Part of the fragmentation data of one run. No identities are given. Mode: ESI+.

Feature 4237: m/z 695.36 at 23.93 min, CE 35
(677.15 100)
(662.85 60)
(659.24 32)
(649.26 21)
(643.47 18)
(627.12 87)
(613.44 36)
(605.19 67)
(601.00 22)
(597.71 38)
(596.81 32)
(538.08 49)
(447.16 14)
(435.41 17)
(429.27 68)
(373.47 18)
(355.33 46)
(226.36 14)

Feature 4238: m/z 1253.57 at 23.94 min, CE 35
(1225.65 25)
(1221.56 78)
(1163.45 100)
(1041.40 15)
(597.36 53)

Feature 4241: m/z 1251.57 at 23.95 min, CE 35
(1201.15 60)
(1153.08 100)

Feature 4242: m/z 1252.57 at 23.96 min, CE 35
(1234.67 17)
(1077.12 100)
(870.57 61)
(781.62 81)

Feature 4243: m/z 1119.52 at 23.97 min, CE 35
(985.07 100)
(749.71 72)
(748.60 67)

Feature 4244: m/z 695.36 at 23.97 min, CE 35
(678.23 11)
(677.08 72)
(663.23 40)
(658.88 20)
(646.07 11)
(645.31 29)
(641.43 11)
(597.44 53)
(538.14 100)
(520.18 22)
(519.17 12)
(510.13 17)
(506.31 24)
(454.33 12)
(447.52 15)
(429.28 44)
(373.12 22)
(297.22 11)

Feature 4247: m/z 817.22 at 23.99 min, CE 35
(802.52 5)
(800.24 8)
(798.98 5)
(798.19 11)
(784.96 6)
(743.45 22)
(742.62 8)
(725.95 6)
(686.98 7)
(672.76 5)
(655.05 6)
(585.24 6)
(471.07 8)
(347.19 100)
(332.03 19)
(331.16 6)
(309.15 31)
(291.14 6)

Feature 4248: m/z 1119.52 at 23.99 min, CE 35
(879.26 100)

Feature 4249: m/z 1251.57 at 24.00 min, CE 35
(1221.97 68)
(1044.88 100)

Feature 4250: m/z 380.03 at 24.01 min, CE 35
(312.01 100)
(311.20 33)
(310.11 8)

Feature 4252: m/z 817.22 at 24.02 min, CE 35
(793.17 3)
(789.57 6)
(766.40 3)
(743.38 16)
(740.90 4)
(734.71 3)
(729.60 4)
(686.82 6)
(672.77 4)
(640.51 5)
(491.27 7)
(388.99 8)
(347.14 100)
(332.11 12)
(314.93 9)
(309.19 40)
(291.08 3)

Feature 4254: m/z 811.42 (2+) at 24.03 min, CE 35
(1222.48 11)
(1221.45 10)
(1166.48 6)
(1165.50 21)
(1164.48 22)
(1066.44 8)
(1065.35 11)
(793.13 10)
(788.54 17)
(787.79 7)
(736.92 100)
(736.31 53)
(728.04 7)
(722.68 24)
(680.43 63)
(679.77 37)
(666.46 19)
(665.76 11)

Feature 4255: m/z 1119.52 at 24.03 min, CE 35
(1057.46 100)
(615.46 46)

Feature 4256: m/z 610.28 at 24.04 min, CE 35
(592.33 3)
(578.33 8)
(577.24 22)
(449.16 30)
(448.16 100)
(437.23 3)
(436.13 16)
(398.25 29)
(397.18 95)
(368.15 10)
(366.31 6)
(365.22 13)
(236.24 10)
(195.07 17)

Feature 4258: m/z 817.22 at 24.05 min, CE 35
(794.26 3)
(786.63 4)
(743.32 10)
(687.03 10)
(673.03 5)
(604.35 7)
(561.58 5)
(556.27 6)
(545.31 3)
(509.09 6)
(410.12 4)
(347.19 100)
(332.24 17)
(315.51 3)
(309.15 51)
(291.10 3)
(273.07 4)

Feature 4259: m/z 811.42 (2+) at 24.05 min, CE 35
(1222.44 14)
(1221.44 16)
(1166.47 8)
(1165.42 25)
(1164.44 27)
(1066.37 10)
(1065.37 13)
(793.54 10)
(788.09 25)
(736.95 99)
(736.22 70)
(727.68 9)
(723.57 7)
(722.62 22)
(680.94 21)
(680.07 100)
(666.54 20)
(665.78 18)

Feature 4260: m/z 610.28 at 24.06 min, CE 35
(578.25 9)
(577.25 24)
(449.17 24)
(448.20 100)
(436.14 14)
(434.20 3)
(398.24 26)
(397.18 98)
(368.15 11)
(366.24 5)
(365.20 13)
(236.19 10)
(224.17 3)
(195.14 17)

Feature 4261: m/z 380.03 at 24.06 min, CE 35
(311.96 100)
(311.12 27)
(309.99 6)

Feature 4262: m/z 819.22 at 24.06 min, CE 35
(808.48 10)
(801.19 28)
(796.18 12)
(787.09 64)
(786.36 67)
(779.08 13)
(777.98 74)
(744.47 44)
(737.45 25)
(736.51 65)
(730.42 10)
(727.51 10)
(722.69 18)
(688.55 11)
(687.55 22)
(680.82 26)
(679.80 100)
(665.94 41)

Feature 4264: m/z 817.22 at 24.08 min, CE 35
(799.33 7)
(795.34 7)
(761.62 6)
(747.02 6)
(743.40 22)
(741.90 6)
(730.13 10)
(729.45 39)
(705.89 7)
(686.80 38)
(636.46 6)
(531.22 6)
(473.07 4)
(376.33 5)
(347.12 100)
(332.27 17)
(331.14 11)
(309.16 28)

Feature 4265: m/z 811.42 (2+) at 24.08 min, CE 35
(1222.46 10)
(1221.48 12)
(1166.63 6)
(1165.50 13)
(1164.39 21)
(1066.35 7)
(1065.34 10)
(994.31 5)
(793.16 7)
(788.06 18)
(737.47 20)
(736.57 100)
(727.66 5)
(722.61 18)
(680.44 44)
(679.73 36)
(666.87 5)
(666.07 27)

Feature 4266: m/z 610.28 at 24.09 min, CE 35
(592.21 3)
(578.26 9)
(577.20 21)
(449.20 27)
(448.14 100)
(436.13 13)
(398.23 24)
(397.21 97)
(368.10 11)
(366.29 6)
(365.28 15)
(236.14 10)
(195.12 20)
(174.22 3)

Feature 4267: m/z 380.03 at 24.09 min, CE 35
(312.01 100)
(311.23 41)
(310.14 11)

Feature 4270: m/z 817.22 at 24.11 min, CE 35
(798.28 19)
(796.85 9)
(796.19 15)
(779.27 10)
(777.86 13)
(743.47 30)
(742.44 21)
(734.38 12)
(714.08 10)
(687.11 27)
(672.99 23)
(672.12 11)
(641.41 7)
(509.25 13)
(374.02 11)
(347.12 100)
(332.02 13)
(309.09 21)

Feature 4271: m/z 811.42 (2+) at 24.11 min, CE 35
(1222.58 15)
(1221.50 10)
(1166.47 10)
(1165.44 23)
(1164.44 20)
(1066.35 7)
(1065.36 13)
(793.15 11)
(788.48 21)
(787.72 10)
(736.95 98)
(736.22 60)
(728.00 10)
(723.39 6)
(722.60 23)
(680.97 14)
(680.05 100)
(666.12 36)

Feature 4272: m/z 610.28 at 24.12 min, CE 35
(578.22 8)
(577.23 23)
(449.17 24)
(448.23 100)
(436.18 11)
(434.23 3)
(398.23 25)
(397.21 94)
(369.29 3)
(368.19 11)
(366.29 4)
(365.20 13)
(236.19 9)
(195.12 17)
(174.14 3)

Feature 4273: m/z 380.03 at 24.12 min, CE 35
(312.00 100)
(311.21 36)
(310.12 9)

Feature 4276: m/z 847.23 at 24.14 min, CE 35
(829.90 19)
(828.40 20)
(810.46 11)
(803.66 18)
(802.61 29)
(800.16 26)
(772.42 67)
(761.56 12)
(717.05 12)
(715.32 25)
(700.54 14)
(560.31 15)
(389.12 14)
(347.22 100)
(346.51 24)
(339.15 20)
(332.25 29)
(330.94 14)

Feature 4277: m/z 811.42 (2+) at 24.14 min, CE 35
(1222.53 7)
(1221.56 11)
(1166.36 4)
(1165.44 13)
(1164.47 22)
(1066.46 6)
(1065.45 9)
(994.31 5)
(793.58 6)
(788.04 17)
(737.43 23)
(736.52 100)
(727.72 4)
(722.61 17)
(680.88 13)
(680.03 65)
(666.49 14)
(665.77 14)

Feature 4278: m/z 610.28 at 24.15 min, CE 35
(578.25 9)
(577.20 24)
(449.29 25)
(448.19 100)
(437.19 4)
(436.09 12)
(434.31 4)
(398.22 26)
(397.24 97)
(368.11 11)
(366.20 5)
(365.22 16)
(236.24 9)
(195.13 20)
(174.10 3)

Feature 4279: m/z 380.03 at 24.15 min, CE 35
(312.00 100)
(311.19 45)
(310.00 8)

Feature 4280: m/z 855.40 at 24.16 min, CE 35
(837.27 11)
(823.23 6)
(819.18 5)
(781.08 4)
(775.76 7)
(749.68 6)
(713.92 3)
(693.14 8)
(679.15 78)
(675.29 6)
(643.29 3)
(617.23 13)
(556.97 3)
(431.23 100)
(413.33 22)
(395.34 36)
(359.31 3)
(285.27 18)

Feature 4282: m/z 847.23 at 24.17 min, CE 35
(828.69 14)
(823.46 8)
(773.57 8)
(772.69 10)
(771.81 8)
(724.28 5)
(715.92 8)
(715.26 7)
(706.90 7)
(684.57 10)
(509.12 22)
(491.11 15)
(389.18 13)
(375.33 7)
(347.16 100)
(339.10 49)
(332.20 18)
(321.00 10)

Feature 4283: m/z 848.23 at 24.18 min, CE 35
(829.14 4)
(812.08 4)
(811.22 4)
(794.96 7)
(708.57 6)
(667.01 10)
(651.43 4)
(631.22 5)
(597.17 5)
(508.71 6)
(491.53 5)
(389.04 10)
(347.19 100)
(346.40 11)
(339.13 51)
(332.10 10)
(321.22 5)
(273.46 6)

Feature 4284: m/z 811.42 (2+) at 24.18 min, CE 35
(1222.47 10)
(1221.46 9)
(1166.39 5)
(1165.42 17)
(1164.41 16)
(1066.34 6)
(1065.40 8)
(793.28 5)
(788.11 15)
(737.39 24)
(736.59 100)
(727.59 6)
(723.00 14)
(722.36 6)
(680.87 10)
(680.10 70)
(667.02 6)
(666.18 21)

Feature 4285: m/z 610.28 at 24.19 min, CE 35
(592.25 4)
(591.14 3)
(578.20 12)
(577.16 23)
(449.17 24)
(448.17 100)
(436.05 15)
(398.24 29)
(397.20 100)
(368.18 13)
(366.28 5)
(365.18 16)
(236.13 9)
(195.15 17)

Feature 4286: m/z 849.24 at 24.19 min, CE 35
(833.25 100)
(823.49 55)
(817.33 29)
(810.98 62)
(807.46 20)
(804.48 13)
(784.47 17)
(770.17 41)
(716.39 16)
(700.23 18)
(686.76 15)
(681.33 14)
(673.19 26)
(654.43 17)
(651.19 16)
(472.22 16)
(349.17 35)
(348.25 32)

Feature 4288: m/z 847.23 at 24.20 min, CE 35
(828.77 15)
(802.63 28)
(795.10 11)
(787.36 9)
(772.22 17)
(770.41 12)
(758.37 14)
(715.78 11)
(563.39 9)
(547.29 9)
(522.33 16)
(509.14 14)
(491.19 45)
(389.27 20)
(359.01 12)
(347.12 100)
(339.07 31)
(331.94 27)

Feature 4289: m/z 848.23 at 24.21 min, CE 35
(828.87 4)
(508.90 6)
(501.02 4)
(491.15 4)
(389.09 10)
(347.06 100)
(339.04 44)
(332.17 18)

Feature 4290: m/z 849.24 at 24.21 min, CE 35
(832.25 22)
(830.77 100)
(816.19 35)
(797.33 89)
(782.95 92)
(680.29 38)
(652.11 43)
(648.22 52)
(641.17 21)
(636.55 17)
(629.20 36)
(627.94 17)
(608.18 46)
(475.00 52)
(468.98 45)
(349.29 35)
(339.24 25)
(318.09 55)

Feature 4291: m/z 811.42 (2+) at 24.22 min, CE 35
(1223.53 7)
(1222.42 15)
(1221.43 7)
(1166.39 6)
(1165.39 27)
(1164.38 14)
(1066.42 10)
(1065.38 9)
(995.37 7)
(793.62 15)
(788.17 24)
(737.37 34)
(736.65 100)
(727.79 6)
(722.90 27)
(680.96 20)
(680.14 82)
(666.15 22)

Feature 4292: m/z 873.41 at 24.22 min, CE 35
(857.37 26)
(855.03 48)
(841.00 21)
(837.07 94)
(774.17 41)
(710.56 34)
(687.53 28)
(679.08 59)
(660.96 50)
(611.39 35)
(535.15 25)
(525.29 33)
(456.06 18)
(431.27 100)
(413.24 86)
(395.43 19)
(310.34 21)
(267.07 38)

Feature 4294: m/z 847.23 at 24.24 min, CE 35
(829.13 20)
(828.52 6)
(802.22 6)
(800.22 25)
(772.66 24)
(722.54 10)
(717.08 8)
(702.00 20)
(684.94 18)
(590.30 8)
(520.41 6)
(508.90 20)
(491.14 9)
(388.92 25)
(347.14 100)
(339.09 48)
(331.97 8)
(321.12 13)

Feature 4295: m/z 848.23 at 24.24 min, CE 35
(828.93 3)
(509.09 4)
(500.91 4)
(389.16 5)
(347.04 100)
(346.40 6)
(338.94 37)
(332.10 17)

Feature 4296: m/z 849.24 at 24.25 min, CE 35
(832.46 22)
(820.39 46)
(817.90 16)
(798.25 100)
(789.30 11)
(786.16 13)
(783.23 17)
(781.44 8)
(746.85 41)
(718.02 24)
(712.26 23)
(687.97 12)
(637.26 48)
(533.83 21)
(474.38 12)
(407.33 29)
(348.29 24)
(331.97 10)

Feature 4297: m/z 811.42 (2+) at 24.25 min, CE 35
(1222.48 9)
(1221.51 11)
(1165.53 17)
(1164.45 19)
(1066.41 7)
(1065.41 10)
(794.06 6)
(793.05 8)
(788.46 13)
(787.75 8)
(737.37 22)
(736.56 100)
(727.71 9)
(722.98 13)
(722.32 10)
(680.48 50)
(679.81 36)
(666.10 28)

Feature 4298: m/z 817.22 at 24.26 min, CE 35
(798.99 3)
(798.00 4)
(743.19 28)
(686.76 6)
(637.09 9)
(606.44 4)
(509.23 6)
(475.39 3)
(472.30 3)
(439.19 3)
(389.15 6)
(347.08 100)
(332.08 11)
(309.24 17)
(263.20 4)
(253.36 3)

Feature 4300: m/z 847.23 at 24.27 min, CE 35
(830.09 4)
(828.93 6)
(824.01 6)
(815.80 3)
(792.77 3)
(758.85 3)
(716.40 9)
(715.20 4)
(534.25 5)
(509.19 4)
(491.11 7)
(389.14 11)
(347.17 100)
(339.12 45)
(332.05 13)

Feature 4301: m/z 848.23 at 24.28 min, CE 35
(830.23 21)
(828.68 42)
(813.08 100)
(782.47 32)
(759.47 28)
(732.06 22)
(728.70 30)
(725.11 25)
(570.11 21)
(515.25 35)
(501.98 28)
(492.24 20)
(473.40 34)
(389.18 29)
(348.31 70)
(347.22 54)
(341.09 32)
(332.06 62)

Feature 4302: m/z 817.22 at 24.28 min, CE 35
(800.04 4)
(798.47 9)
(794.86 3)
(730.31 3)
(665.00 4)
(392.14 6)
(391.17 10)
(389.15 4)
(347.08 100)
(332.12 21)
(317.09 4)
(309.00 16)

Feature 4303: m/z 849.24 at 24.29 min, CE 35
(831.09 72)
(830.24 21)
(817.25 14)
(814.51 100)
(799.14 13)
(775.28 20)
(727.12 46)
(686.11 12)
(673.38 16)
(657.57 20)
(565.75 14)
(480.31 31)
(448.29 16)
(436.96 19)
(348.99 30)
(347.19 15)
(340.24 14)
(291.32 13)

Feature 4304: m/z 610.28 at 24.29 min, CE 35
(592.18 4)
(578.30 12)
(577.19 23)
(449.25 25)
(448.14 100)
(436.13 13)
(398.21 31)
(397.19 99)
(368.13 11)
(366.21 6)
(365.30 12)
(236.21 8)
(195.06 18)
(174.18 3)

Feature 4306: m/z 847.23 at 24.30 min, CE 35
(828.06 5)
(826.71 4)
(823.63 4)
(822.92 3)
(817.92 6)
(803.25 4)
(772.29 15)
(770.38 7)
(757.84 5)
(715.90 15)
(667.07 4)
(491.22 6)
(389.17 12)
(347.07 100)
(344.80 5)
(339.10 22)
(332.30 13)
(277.41 3)

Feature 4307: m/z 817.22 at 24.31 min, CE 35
(799.32 12)
(798.30 5)
(795.13 7)
(743.37 13)
(742.58 8)
(726.16 7)
(711.44 7)
(687.10 6)
(672.62 6)
(663.64 5)
(509.11 12)
(392.22 22)
(391.25 22)
(376.95 6)
(362.06 5)
(347.03 100)
(332.19 23)
(309.16 25)

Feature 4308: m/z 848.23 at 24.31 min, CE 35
(829.32 27)
(822.69 41)
(812.10 74)
(811.30 22)
(758.75 78)
(735.70 25)
(716.43 26)
(706.49 29)
(686.35 43)
(672.61 22)
(586.22 18)
(554.14 19)
(523.17 24)
(491.23 21)
(406.36 40)
(369.27 25)
(347.14 100)
(339.07 18)

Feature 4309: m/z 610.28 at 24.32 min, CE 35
(592.27 4)
(578.31 9)
(577.18 25)
(449.21 24)
(448.19 100)
(436.11 13)
(398.23 25)
(397.21 98)
(368.11 12)
(366.21 4)
(365.24 15)
(236.16 9)
(195.11 19)

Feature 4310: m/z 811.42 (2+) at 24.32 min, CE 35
(1222.45 7)
(1221.49 12)
(1165.47 15)
(1164.49 23)
(1066.40 6)
(1065.42 9)
(994.35 5)
(793.18 7)
(788.42 12)
(787.76 10)
(737.43 20)
(736.51 100)
(727.64 6)
(722.59 19)
(680.87 14)
(679.99 70)
(666.95 6)
(666.07 23)

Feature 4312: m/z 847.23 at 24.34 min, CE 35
(829.12 5)
(822.07 8)
(815.06 4)
(799.96 14)
(772.51 15)
(763.44 5)
(758.55 6)
(749.08 8)
(715.71 13)
(707.27 6)
(701.99 5)
(701.33 6)
(491.09 7)
(389.23 9)
(347.07 100)
(339.09 28)
(332.15 23)
(331.12 6)

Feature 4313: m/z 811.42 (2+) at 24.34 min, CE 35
(1222.45 10)
(1221.42 10)
(1165.48 17)
(1164.46 18)
(1066.43 6)
(1065.31 11)
(793.95 6)
(793.15 7)
(788.05 18)
(737.42 28)
(736.58 100)
(727.89 6)
(723.04 17)
(722.39 8)
(680.96 15)
(680.11 71)
(666.90 6)
(666.04 23)

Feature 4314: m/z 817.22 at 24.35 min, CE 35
(798.40 15)
(795.37 23)
(781.48 17)
(765.47 21)
(743.44 44)
(734.55 22)
(729.51 17)
(686.74 41)
(611.95 24)
(509.11 14)
(491.25 21)
(393.35 32)
(392.22 87)
(391.21 100)
(377.15 18)
(361.83 21)
(347.19 73)
(332.17 56)

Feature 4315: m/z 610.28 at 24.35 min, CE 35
(592.22 3)
(578.25 8)
(577.23 23)
(449.22 22)
(448.18 100)
(436.11 13)
(398.23 22)
(397.21 91)
(368.21 12)
(366.29 4)
(365.28 13)
(236.22 9)
(195.16 18)
(174.09 3)

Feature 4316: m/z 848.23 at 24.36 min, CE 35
(830.68 26)
(830.08 31)
(829.19 22)
(815.31 26)
(799.42 42)
(786.93 100)
(778.12 26)
(767.01 31)
(759.35 15)
(753.74 36)
(684.76 30)
(671.35 15)
(586.21 21)
(453.32 16)
(348.04 22)
(347.05 96)
(340.19 19)
(339.06 43)

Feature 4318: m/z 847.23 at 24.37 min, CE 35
(829.47 4)
(828.77 8)
(793.58 5)
(772.20 10)
(716.22 7)
(702.21 4)
(685.06 5)
(569.32 3)
(508.91 9)
(491.17 4)
(389.01 5)
(347.21 100)
(339.06 20)
(332.17 16)
(320.92 4)

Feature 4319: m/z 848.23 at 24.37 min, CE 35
(829.57 19)
(824.58 17)
(822.54 11)
(816.37 27)
(780.05 21)
(705.77 16)
(685.97 18)
(510.30 35)
(491.86 10)
(440.16 22)
(437.50 11)
(422.98 10)
(389.11 23)
(348.01 41)
(347.06 100)
(340.22 12)
(339.08 68)
(332.22 44)

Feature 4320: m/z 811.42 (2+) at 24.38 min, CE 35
(1222.42 12)
(1221.47 15)
(1166.49 7)
(1165.49 21)
(1164.47 29)
(1066.40 8)
(1065.40 13)
(793.92 7)
(793.05 10)
(788.90 7)
(788.08 20)
(736.95 90)
(736.22 69)
(728.05 8)
(722.58 24)
(680.96 13)
(680.06 100)
(666.03 31)

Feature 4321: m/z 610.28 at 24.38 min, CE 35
(591.29 3)
(578.18 9)
(577.16 22)
(449.29 21)
(448.19 100)
(436.07 13)
(398.28 27)
(397.23 98)
(369.16 3)
(368.13 12)
(366.22 5)
(365.22 15)
(236.16 10)
(224.18 4)
(195.18 18)
(174.23 3)

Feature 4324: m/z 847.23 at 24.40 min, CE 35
(829.11 11)
(827.90 4)
(823.80 7)
(773.28 10)
(707.07 3)
(701.83 15)
(699.03 4)
(522.21 7)
(509.35 8)
(491.14 5)
(389.16 19)
(359.05 5)
(347.08 100)
(339.07 28)
(331.92 11)
(323.19 4)
(286.27 6)

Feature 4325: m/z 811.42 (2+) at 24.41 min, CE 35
(1222.46 10)
(1221.39 10)
(1166.51 5)
(1165.46 17)
(1164.43 20)
(1066.35 7)
(1065.36 9)
(793.60 10)
(788.08 19)
(737.37 20)
(736.55 100)
(727.64 5)
(723.01 15)
(722.26 6)
(681.01 13)
(680.07 76)
(666.44 19)
(665.76 10)

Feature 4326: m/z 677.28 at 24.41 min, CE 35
(659.10 4)
(645.12 12)
(641.13 3)
(538.09 7)
(522.13 100)
(520.22 41)
(490.11 7)

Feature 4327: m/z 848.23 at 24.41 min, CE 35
(822.76 27)
(808.33 10)
(751.91 10)
(710.06 13)
(702.79 13)
(685.78 17)
(685.02 23)
(680.86 13)
(518.14 9)
(510.24 9)
(492.35 18)
(490.30 25)
(394.36 25)
(347.99 21)
(347.04 100)
(339.30 10)
(338.64 13)
(322.25 10)

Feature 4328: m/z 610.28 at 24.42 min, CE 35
(592.29 3)
(578.29 8)
(577.21 27)
(449.17 22)
(448.17 100)
(437.18 3)
(436.20 13)
(434.15 3)
(398.22 29)
(397.16 96)
(368.12 12)
(366.23 5)
(365.19 15)
(236.19 9)
(224.10 3)
(195.13 18)
(174.11 3)

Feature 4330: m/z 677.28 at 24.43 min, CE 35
(659.03 6)
(645.10 12)
(538.18 6)
(522.15 100)
(520.16 36)
(490.22 5)

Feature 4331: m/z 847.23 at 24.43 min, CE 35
(828.08 22)
(823.72 12)
(818.61 22)
(816.63 22)
(800.57 12)
(799.17 48)
(773.44 16)
(763.63 14)
(758.61 14)
(704.17 19)
(692.40 27)
(671.17 19)
(509.08 16)
(389.01 13)
(347.02 100)
(339.06 34)
(332.02 29)
(322.71 17)

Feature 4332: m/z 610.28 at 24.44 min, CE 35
(592.23 4)
(578.30 10)
(577.19 25)
(449.21 24)
(448.19 100)
(436.12 13)
(398.21 26)
(397.25 100)
(368.16 13)
(366.21 5)
(365.21 15)
(236.14 9)
(224.26 4)
(195.12 18)
(174.15 4)

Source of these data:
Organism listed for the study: Spinacia oleracea
MS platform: LTQ-FT (Thermo Fisher Scientific)
Sample: organism: Spinacia oleracea; cultivar: Kurohaminstarland; tissue: leaf; treatment: UV cut film
